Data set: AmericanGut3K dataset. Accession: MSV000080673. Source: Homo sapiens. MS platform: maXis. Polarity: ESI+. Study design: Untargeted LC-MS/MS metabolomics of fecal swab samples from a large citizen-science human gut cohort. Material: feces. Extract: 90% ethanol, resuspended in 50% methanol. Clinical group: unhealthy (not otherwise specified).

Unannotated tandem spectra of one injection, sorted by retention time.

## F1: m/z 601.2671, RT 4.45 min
[89.0587, 8.4]  [133.0878, 8.7]  [177.1123, 6.2]  [186.1124, 4.5]  [199.1213, 5.6]  [211.1250, 4.9]  [221.1314, 5.0]  [240.1179, 4.6]  [243.1082, 11.2]  [271.1432, 12.8]  [284.1147, 5.1]  [285.1245, 12.3]  [299.0907, 6.2]  [299.1386, 100.0]  [300.1425, 19.3]  [301.1382, 10.4]  [303.1345, 11.5]  [304.1328, 5.4]  [324.6645, 4.8]  [588.6315, 4.8]  [598.2916, 6.8]  [601.2653, 8.1]

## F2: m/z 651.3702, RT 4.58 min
[89.0571, 26.0]  [90.0631, 8.5]  [102.0642, 17.8]  [133.0824, 20.4]  [156.1033, 10.8]  [177.1124, 54.6]  [199.1255, 14.2]  [217.1682, 10.1]  [221.1425, 13.1]  [243.1489, 10.3]  [298.1623, 9.3]  [304.1790, 9.3]  [305.8646, 9.5]  [314.8697, 14.4]  [382.3257, 12.9]  [463.2134, 10.3]  [475.3362, 100.0]  [476.3433, 55.2]  [648.0418, 8.8]  [648.8602, 14.2]  [649.3888, 10.3]  [651.3790, 65.7]

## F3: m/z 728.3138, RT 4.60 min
[89.0588, 12.2]  [133.0866, 15.7]  [149.0219, 11.8]  [159.0917, 9.0]  [169.0825, 7.3]  [177.1141, 9.8]  [193.0481, 12.5]  [264.1719, 11.4]  [282.1765, 14.3]  [283.1918, 8.6]  [299.1444, 8.2]  [359.0738, 20.2]  [378.0670, 9.0]  [385.0898, 100.0]  [386.0966, 15.7]  [429.1167, 10.4]  [517.1646, 7.6]  [698.0703, 9.8]  [711.2805, 21.0]  [712.2936, 16.5]  [726.4140, 13.3]  [728.3105, 44.9]

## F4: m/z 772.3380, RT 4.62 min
[89.0574, 15.1]  [133.0862, 8.7]  [193.0494, 55.8]  [213.1552, 8.9]  [315.8600, 9.9]  [341.0699, 11.5]  [357.2766, 8.9]  [359.0706, 19.7]  [379.1883, 8.9]  [385.0896, 96.1]  [386.0943, 26.2]  [426.2573, 10.8]  [429.1252, 24.3]  [430.1198, 9.4]  [473.1456, 23.6]  [534.7890, 10.8]  [755.3130, 76.0]  [756.3310, 14.9]  [768.7050, 10.3]  [769.4684, 10.1]  [770.4490, 14.4]  [772.3403, 100.0]

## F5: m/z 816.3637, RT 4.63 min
[78.0169, 7.6]  [133.0829, 10.1]  [185.1294, 7.6]  [193.0493, 20.3]  [197.1278, 5.2]  [230.1493, 4.9]  [235.1128, 6.8]  [333.3184, 5.3]  [341.0605, 9.3]  [359.0835, 11.3]  [383.2407, 4.8]  [385.0911, 100.0]  [386.0947, 28.0]  [429.1208, 16.2]  [430.1254, 7.4]  [517.2242, 4.9]  [584.2251, 4.8]  [759.6900, 5.7]  [799.3430, 17.2]  [800.3741, 11.7]  [813.2138, 6.8]  [816.3629, 65.1]

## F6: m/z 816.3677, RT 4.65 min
[131.0827, 5.9]  [133.0804, 8.9]  [143.0712, 6.3]  [193.0455, 15.1]  [237.0820, 13.6]  [271.1414, 9.7]  [341.0639, 12.3]  [341.1778, 5.8]  [359.0766, 6.3]  [359.1927, 6.3]  [367.1279, 6.3]  [385.0918, 100.0]  [386.0944, 13.2]  [386.1821, 6.5]  [429.1222, 24.5]  [440.2681, 6.9]  [468.1825, 6.3]  [572.7280, 6.7]  [741.9755, 6.3]  [799.3470, 19.5]  [800.3365, 9.5]  [816.3640, 44.2]

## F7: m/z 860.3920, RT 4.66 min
[87.0438, 8.7]  [117.0895, 11.8]  [131.0828, 8.7]  [149.0241, 22.0]  [177.1118, 17.4]  [193.0470, 16.9]  [215.0334, 13.3]  [237.0702, 8.2]  [253.1057, 9.0]  [341.0664, 13.8]  [359.0815, 13.6]  [375.2183, 11.8]  [385.0943, 100.0]  [386.0956, 16.9]  [413.2216, 8.2]  [429.1165, 19.2]  [451.2290, 10.0]  [468.5234, 8.5]  [505.2102, 14.1]  [529.2173, 8.7]  [744.3739, 10.5]  [860.3905, 79.0]

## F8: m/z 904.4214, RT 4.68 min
[97.0595, 8.9]  [133.0846, 11.7]  [177.1098, 11.9]  [183.1129, 7.6]  [193.0499, 18.3]  [282.1333, 7.6]  [299.1378, 7.6]  [300.1467, 9.1]  [338.1785, 8.6]  [341.0753, 11.7]  [354.1614, 7.9]  [385.0900, 100.0]  [386.0858, 12.9]  [387.0975, 9.4]  [395.2339, 10.9]  [429.1141, 17.8]  [473.1472, 25.6]  [583.7253, 8.1]  [585.3053, 9.6]  [684.2957, 8.9]  [888.3956, 16.7]  [904.4183, 51.3]

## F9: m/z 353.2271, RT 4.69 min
[85.0628, 3.5]  [149.0626, 2.7]  [159.0757, 2.8]  [169.0973, 3.7]  [183.1150, 2.8]  [205.1245, 2.9]  [206.1679, 3.5]  [207.0746, 3.5]  [214.0670, 2.7]  [220.1437, 2.6]  [267.8982, 2.5]  [287.1616, 4.8]  [318.9917, 2.5]  [319.2015, 2.7]  [326.0894, 2.8]  [329.7261, 3.1]  [335.2193, 7.7]  [336.2107, 4.2]  [351.1249, 2.9]  [351.1813, 3.3]  [351.2100, 5.2]  [353.2298, 100.0]

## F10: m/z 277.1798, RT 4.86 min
[81.0684, 8.0]  [109.1030, 4.7]  [111.0445, 13.0]  [135.1139, 5.5]  [137.0591, 100.0]  [137.1291, 5.4]  [138.0598, 9.2]  [143.0898, 4.6]  [147.1173, 5.8]  [161.0889, 4.6]  [163.1142, 4.7]  [170.0504, 4.1]  [175.1136, 12.7]  [191.1187, 4.8]  [203.1837, 4.4]  [231.1745, 14.6]  [241.1605, 8.8]  [249.1878, 14.0]  [254.2031, 4.1]  [277.1800, 64.1]

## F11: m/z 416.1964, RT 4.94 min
[130.0637, 90.6]  [131.0666, 17.1]  [182.0983, 4.6]  [199.1397, 4.6]  [211.0960, 7.9]  [221.1529, 6.1]  [227.1245, 5.8]  [241.1282, 7.2]  [252.1014, 5.1]  [253.1157, 7.3]  [270.1118, 18.0]  [272.1143, 14.7]  [287.1391, 76.0]  [288.1382, 7.7]  [299.1396, 40.9]  [300.1432, 10.5]  [326.1416, 6.3]  [363.3030, 4.5]  [381.3145, 26.7]  [399.3258, 16.4]  [400.3305, 7.1]  [416.1980, 100.0]

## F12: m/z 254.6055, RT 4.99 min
[101.0942, 26.6]  [125.1069, 24.9]  [126.0096, 5.1]  [128.0255, 13.1]  [130.0237, 5.2]  [142.1338, 14.5]  [153.0207, 58.4]  [154.0236, 4.1]  [155.0173, 17.6]  [167.1272, 9.1]  [170.0472, 100.0]  [171.0509, 8.1]  [172.0439, 37.5]  [173.0464, 4.2]  [177.1022, 46.3]  [178.0170, 5.3]  [178.1011, 17.2]  [184.1552, 23.3]  [195.0432, 9.6]
